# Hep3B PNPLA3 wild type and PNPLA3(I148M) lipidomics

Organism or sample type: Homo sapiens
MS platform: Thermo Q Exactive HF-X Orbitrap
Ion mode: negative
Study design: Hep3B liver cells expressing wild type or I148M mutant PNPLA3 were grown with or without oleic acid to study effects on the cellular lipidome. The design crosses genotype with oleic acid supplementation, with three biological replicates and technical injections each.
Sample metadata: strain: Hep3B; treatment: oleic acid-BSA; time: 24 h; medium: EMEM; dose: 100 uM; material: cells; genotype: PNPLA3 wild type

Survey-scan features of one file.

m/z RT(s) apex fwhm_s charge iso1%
715.6121 699 1.2e5 16 - -
1578.0682 699 1.2e5 13 1 73
495.4781 699 8.4e4 11 - -
294.1792 699 7.8e4 40 - -
876.4989 700 1.7e5 12 1 60
203.0597 700 5.0e4 19 - -
777.6333 701 2.5e5 60 - -
904.5317 701 9.6e4 7 1 69
815.6478 701 6.9e4 10 - -
462.3224 701 5.2e4 6 - -
858.5255 702 3.4e5 8 - -
726.5083 702 3.2e5 6 1 41
800.5461 702 1.5e5 15 - -
926.5152 702 6.2e4 5 - -
1493.1296 702 5.1e4 7 - -
527.3373 702 4.9e4 7 - -
806.5748 702 4.8e4 8 - -
841.5795 703 1.7e5 13 - -
938.5350 703 6.4e4 6 - -
850.4843 703 6.3e4 9 - -
1560.1159 703 5.6e4 3 1 144
815.6041 704 2.8e5 19 - -
1563.1319 704 1.1e5 14 - -
860.5442 704 8.5e4 17 - -
1589.1466 705 8.6e4 11 1 78
705.5275 705 7.2e4 6 - -
812.5821 705 5.6e4 6 - -
1529.1484 706 7.1e4 11 - -
734.5344 706 6.2e4 12 - -
932.5169 706 5.6e4 11 - -
482.3351 706 4.5e4 6 - -
927.5635 706 1.9e5 11 1 58
1564.1348 706 8.7e4 11 - -
1518.1491 706 7.4e4 8 - -
244.9851 707 1.3e5 61 - -
787.5721 707 1.2e5 9 - -
1555.1648 707 9.0e4 12 - -
676.4920 707 7.3e4 7 - -
758.5794 707 6.9e4 4 - -
1513.1176 707 5.5e4 7 - -
645.1499 707 4.9e4 6 - -
1611.1454 707 4.7e4 8 - -
1550.2096 708 2.9e5 9 1 77
206.9722 708 1.2e5 60 - -
1001.5658 708 7.5e4 11 - -
881.5634 708 6.9e4 7 - -
269.2121 708 5.4e4 5 - -
738.5866 709 3.4e5 12 1 37
1543.1633 709 1.4e5 11 - -
804.2074 709 1.1e5 11 - -
791.0822 709 1.1e5 11 - -
1539.1314 709 7.3e4 4 - -
911.5835 709 7.2e4 7 - -
1619.2013 709 6.6e4 6 - -
904.6069 709 5.9e4 6 - -
792.0714 709 5.5e4 11 - -
727.5992 709 4.3e4 6 - -
823.5495 710 2.5e5 7 - -
933.5790 710 2.4e5 12 1 49
859.5522 710 2.1e5 12 - -
1581.1816 710 1.4e5 11 1 77
795.5903 710 1.0e5 21 - -
995.5495 710 6.2e4 7 - -
732.5458 710 5.2e4 8 - -
899.5666 711 1.1e5 10 1 66
1556.1730 711 6.7e4 10 - -
791.5977 711 6.5e4 5 - -
789.5758 711 5.1e4 7 - -
239.0922 711 4.4e4 16 - -
650.4974 712 3.1e5 6 1 30
214.1345 712 1.6e5 62 - -
1544.1686 712 1.3e5 10 - -
926.5349 712 9.4e4 8 - -
1612.1482 712 6.9e4 11 1 73
214.4130 713 1.4e5 18 - -
964.5506 713 7.0e4 22 1 68
1050.6970 713 6.1e4 8 - -
699.4978 713 5.3e4 13 - -
790.9752 713 4.9e4 8 - -
787.5976 714 8.5e4 11 - -
741.4884 714 5.7e4 5 - -
1607.1930 714 4.5e4 5 - -
1100.2711 714 1.1e5 4 1 105
851.6281 714 7.8e4 9 - -
1099.2712 714 7.7e4 13 - -
509.4937 714 6.5e4 52 - -
440.4189 714 6.4e4 32 - -
215.1284 714 4.5e4 23 - -
708.5460 715 2.6e5 5 - -
920.5647 715 9.8e4 13 1 62
920.5161 715 6.1e4 20 - -
232.9311 715 4.9e4 19 - -
239.0592 715 4.8e4 5 - -
223.0280 715 4.6e4 14 - -
862.5967 716 8.4e4 18 1 80
1574.1254 716 8.0e4 16 - -
1493.1286 716 6.8e4 7 1 73
1548.1110 716 6.7e4 20 - -
482.4662 716 4.7e4 6 - -
285.2072 716 3.7e4 4 - -
849.5494 717 3.4e5 7 - -
875.5658 717 2.3e5 8 1 68
922.5793 717 2.3e5 17 1 59
1510.0833 717 9.3e4 8 - -
1550.1107 717 6.3e4 11 - -
1524.1059 717 5.1e4 9 - -
229.1442 717 4.7e4 9 - -
810.5659 718 2.2e5 14 1 65
900.4979 718 1.7e5 9 - -
869.5527 718 1.0e5 8 - -
483.4417 718 9.1e4 56 - -
843.5368 718 8.9e4 10 - -
748.6164 718 6.1e4 14 - -
243.1602 718 5.3e4 10 - -
283.1916 718 4.2e4 10 - -
1600.1507 718 3.7e4 9 - -
913.5790 719 3.2e5 9 1 44
894.4814 719 1.7e5 8 1 52
1517.1353 719 8.8e4 20 1 72
462.3222 719 5.5e4 15 - -
218.8773 719 4.3e4 9 - -
764.1253 720 7.3e4 4 3 132
1023.5405 720 7.2e4 7 - -
1575.1304 720 7.1e4 18 - -
831.6466 720 7.0e4 13 - -
1511.0860 720 6.9e4 6 1 111
1549.1114 720 6.7e4 12 - -
302.8277 720 5.6e4 23 - -
581.1380 720 5.2e4 11 - -
762.6001 720 2.3e5 28 - -
901.5017 720 9.4e4 11 - -
743.5951 720 8.8e4 37 - -
1653.0976 720 8.0e4 4 1 90
770.4956 720 7.8e4 12 - -
848.4847 720 7.4e4 8 - -
1223.7606 720 6.0e4 4 - -
233.9302 720 5.4e4 34 - -
758.4008 720 5.3e4 5 - -
468.4505 720 5.0e4 26 - -
1532.0690 721 9.9e4 7 1 97
672.4979 721 8.1e4 7 - -
962.4692 721 6.9e4 8 - -
1536.1056 721 6.1e4 14 - -
474.2860 721 5.4e4 23 - -
511.4734 721 4.3e4 7 - -
952.5496 722 6.1e4 14 - -
760.3918 722 5.0e4 5 - -
1479.8740 722 4.5e4 3 - -
815.6473 722 4.1e4 7 - -
794.5709 723 1.3e5 17 - -
1538.1111 723 8.0e4 10 1 71
211.0972 723 4.9e4 9 - -
772.7615 723 4.6e4 5 - -
884.5644 724 2.3e5 19 - -
903.5168 724 1.1e5 4 - -
897.5004 724 5.2e4 7 - -
239.0922 724 5.1e4 23 - -
836.5823 725 1.7e5 18 - -
756.5549 725 1.3e5 10 - -
736.5505 725 1.2e5 20 1 40
271.2280 725 4.7e4 20 - -
796.5118 726 2.2e5 12 1 54
312.1719 726 4.8e4 21 - -
555.4977 726 4.5e4 7 - -
864.4999 726 4.5e4 16 - -
757.6465 727 3.2e5 10 1 44
207.0882 727 7.0e4 32 - -
280.9828 727 6.5e4 31 - -
868.5977 727 5.7e4 6 - -
858.4821 727 5.1e4 4 - -
760.5501 727 1.7e5 17 - -
848.5441 727 1.4e5 10 - -
467.4468 727 1.3e5 64 - -
837.5861 727 1.1e5 17 - -
608.5070 727 7.3e4 8 - -
310.9309 727 6.4e4 22 - -
313.2384 727 6.3e4 28 - -
454.4346 727 5.8e4 26 - -
242.1758 727 5.6e4 21 - -
621.5215 727 5.6e4 8 - -
668.5474 728 2.7e5 9 1 44
861.5505 728 2.4e5 7 - -
578.4356 728 9.6e4 7 - -
586.6286 728 8.8e4 8 - -
882.4816 728 8.3e4 5 - -
583.4592 728 7.4e4 5 - -
499.4354 728 6.6e4 18 - -
757.5588 728 6.2e4 14 - -
786.5689 728 5.3e4 12 - -
311.2227 728 4.4e4 25 - -
696.4879 729 2.1e5 9 1 44
214.4151 729 1.3e5 13 - -
241.9960 729 1.2e5 18 - -
484.9997 729 8.9e4 26 - -
1120.0209 729 5.7e4 4 - -
650.1945 729 5.5e4 8 - -
626.5369 729 5.5e4 6 - -
1291.0412 729 4.7e4 6 - -
990.5661 729 4.5e4 24 - -
816.5088 729 4.4e4 6 - -
645.6896 729 4.4e4 8 - -
655.3604 729 4.1e4 4 - -
239.1286 729 3.6e4 18 - -
888.4981 730 1.4e5 6 1 54
846.5280 730 9.1e4 14 1 68
1275.7924 730 7.2e4 7 1 111
226.9656 730 7.0e4 27 - -
302.8315 730 5.1e4 28 - -
956.4860 730 4.9e4 7 - -
297.2434 730 4.6e4 24 - -
862.5572 731 2.3e5 11 1 52
934.6477 731 1.1e5 10 1 64
926.5335 731 5.5e4 11 - -
681.6157 731 4.4e4 6 - -
740.5634 731 3.7e4 6 - -
735.5197 732 2.5e5 7 1 41
876.4983 732 3.9e4 11 - -
1122.7143 733 1.6e5 8 1 70
570.5100 733 1.3e5 6 - -
737.6783 733 8.4e4 10 1 61
638.4982 733 7.1e4 6 - -
232.9312 733 4.1e4 13 - -
212.9787 734 2.8e5 64 - -
778.6369 734 1.3e5 56 - -
805.6648 734 9.7e4 6 - -
967.5532 734 7.2e4 6 - -
860.5908 734 6.9e4 25 - -
795.5874 734 6.7e4 13 - -
886.5536 734 4.7e4 11 - -
277.1445 734 4.3e4 11 - -
315.2539 734 3.9e4 12 - -
880.5317 734 1.5e5 11 1 52
212.9104 734 5.4e4 18 - -
721.5863 734 4.2e4 5 - -
902.5149 735 2.4e5 10 1 39
763.6020 735 1.4e5 18 1 47
407.1687 735 6.8e4 15 - -
930.6238 735 3.9e4 12 - -
229.1079 735 3.7e4 11 - -
248.9726 736 2.3e5 58 - -
896.4978 736 1.4e5 11 1 49
769.5745 736 1.4e5 18 1 54
481.4623 736 1.0e5 33 - -
859.5893 736 9.6e4 26 - -
970.5012 736 9.1e4 12 1 71
875.5671 736 8.9e4 11 - -
964.4846 736 6.7e4 8 1 52
725.5142 736 4.7e4 7 - -
236.9296 736 4.7e4 22 - -
617.5825 736 4.2e4 4 - -
720.5896 736 4.0e4 18 - -
685.5683 736 3.9e4 7 - -
825.6338 737 2.9e5 24 1 47
1410.8466 737 4.6e4 4 - -
1233.7823 738 5.6e4 6 1 70
868.5966 738 4.1e4 9 - -
202.9284 738 4.0e4 18 - -
359.0708 738 4.0e4 13 - -
827.5790 739 2.5e5 9 - -
329.0325 739 1.3e5 17 - -
384.9352 739 7.5e4 10 - -
220.8770 739 5.3e4 33 - -
902.5963 739 5.3e4 4 1 64
216.8792 739 4.4e4 16 - -
226.9781 740 2.9e5 13 - -
299.9189 740 1.6e5 17 - -
304.9139 740 5.6e4 11 - -
378.9183 740 4.0e4 14 - -
271.0159 741 1.2e5 13 - -
228.9054 741 5.4e4 13 - -
629.4432 741 4.0e4 15 - -
232.9863 741 5.8e4 14 - -
264.9343 741 5.2e4 14 - -
316.9476 741 4.8e4 15 - -
249.9778 742 1.2e5 62 - -
300.0963 742 1.1e5 15 - -
960.6624 742 8.0e4 7 1 66
864.5727 742 6.5e4 9 - -
698.5136 742 5.4e4 12 - -
690.5077 742 5.3e4 7 - -
666.5099 742 4.1e4 14 - -
806.6696 742 3.9e4 7 - -
755.5432 743 2.3e5 8 - -
242.9432 743 1.9e5 27 - -
339.1997 743 8.5e4 58 - -
595.3252 743 4.6e4 18 - -
523.5097 743 3.7e4 16 - -
812.5820 744 2.8e5 8 - -
1207.7677 745 1.0e5 5 1 85
598.4972 746 8.2e4 5 - -
625.5163 746 6.0e4 5 - -
211.0972 746 3.7e4 4 - -
562.5190 747 1.6e5 5 - -
827.5649 747 1.6e5 6 - -
948.5918 747 1.4e5 5 - -
946.5801 747 1.3e5 5 1 68
981.5689 747 1.0e5 4 - -
905.5571 747 8.8e4 4 - -
912.5759 747 6.0e4 5 - -
914.5352 748 3.0e5 4 - -
762.5662 748 2.8e5 8 1 51
802.6157 748 1.4e5 4 - -
1509.1556 749 3.0e5 4 - -
778.1613 750 3.5e5 7 - -
1535.1724 750 3.2e5 7 - -
772.2722 750 2.6e5 7 - -
1607.1258 750 2.6e5 4 - -
784.9257 750 2.6e5 3 - -
439.4151 750 2.0e5 3 - -
1536.1777 753 3.1e5 6 - -
201.4000 753 3.0e5 13 - -
744.5936 754 2.6e5 8 - -
302.8273 754 2.6e5 5 - -
940.5504 754 2.4e5 14 - -
819.5623 755 3.0e5 6 - -
302.8319 755 2.4e5 7 - -
744.5223 755 2.0e5 9 - -
858.5269 756 3.2e5 4 - -
875.5718 756 3.2e5 10 - -
918.5548 756 3.1e5 13 - -
811.3107 758 3.4e5 10 - -
805.1777 759 3.5e5 11 - -
939.5995 759 2.1e5 3 - -
835.6065 761 1.7e5 10 - -
207.6535 762 3.1e5 14 - -
710.6491 762 1.8e5 11 - -
831.1540 763 2.8e5 9 - -
824.6508 763 3.1e5 10 - -
832.0475 763 3.0e5 7 - -
1660.1622 763 2.3e5 5 - -
207.8988 763 2.1e5 14 - -
1684.1725 764 3.0e5 9 1 90
649.5136 764 2.4e5 6 - -
207.9039 764 2.2e5 12 - -
944.5724 765 2.0e5 12 - -
963.6268 766 3.4e5 9 - -
838.6276 766 2.9e5 10 - -
966.5653 766 2.4e5 11 - -
1434.0537 767 3.5e5 4 1 109
1649.1582 767 2.7e5 4 1 90
722.1480 767 2.4e5 7 - -
710.9680 767 2.2e5 7 - -
281.2490 767 2.2e5 11 - -
1571.1102 769 2.0e5 6 - -
777.5512 770 1.5e5 5 - -
860.5918 771 3.4e5 9 - -
1596.1184 771 2.6e5 7 1 107
760.5145 772 2.1e5 21 - -
325.1842 772 1.3e5 6 - -
743.9115 773 3.4e5 9 - -
826.5013 774 2.5e5 10 - -
878.5134 775 2.4e5 10 1 66
302.8268 775 1.7e5 10 - -
749.4886 776 2.6e5 6 - -
737.6703 776 2.4e5 10 - -
781.5614 776 1.6e5 9 - -
1579.1503 777 2.4e5 8 - -
1532.0759 778 2.1e5 7 1 84
922.5794 778 1.4e5 5 - -
766.6916 779 3.4e5 6 - -
854.6402 780 1.9e5 10 - -
1045.8560 780 1.9e5 6 - -
761.3874 781 3.4e5 7 - -
850.5011 781 3.2e5 8 - -
773.7737 781 3.1e5 9 - -
664.5150 781 2.2e5 9 - -
303.2328 781 2.1e5 6 - -
799.6105 781 2.0e5 28 - -
1484.0691 781 1.9e5 10 - -
1075.8858 781 1.8e5 12 - -
701.5838 781 1.7e5 24 - -
829.5361 781 1.6e5 6 - -
1576.1328 782 2.3e5 9 1 89
710.6499 782 1.4e5 21 - -
913.5819 783 3.5e5 5 1 59
473.2824 783 2.0e5 18 - -
915.5952 784 3.0e5 7 1 88
481.3321 784 1.7e5 25 - -
898.5064 784 1.7e5 6 - -
851.5085 784 1.5e5 5 - -
439.4155 785 2.2e5 64 - -
760.3892 786 1.6e5 4 - -
874.5698 786 1.2e5 12 - -
1544.0978 786 1.2e5 4 - -
785.5139 786 9.4e4 6 - -
1574.1353 786 8.8e4 14 - -
866.5827 787 1.4e5 9 - -
652.5134 787 1.2e5 4 - -
1591.1710 787 1.0e5 11 - -
1579.1531 787 9.8e4 7 - -
928.5294 787 9.1e4 4 - -
743.5956 787 7.8e4 4 - -
649.5141 788 2.2e5 32 1 34
830.5001 788 1.3e5 18 - -
1327.8101 788 1.3e5 6 1 75
813.5499 788 1.0e5 20 - -
583.5320 788 8.0e4 4 - -
888.5410 788 7.2e4 15 - -
904.5279 788 7.0e4 10 - -
858.6135 789 3.4e5 32 - -
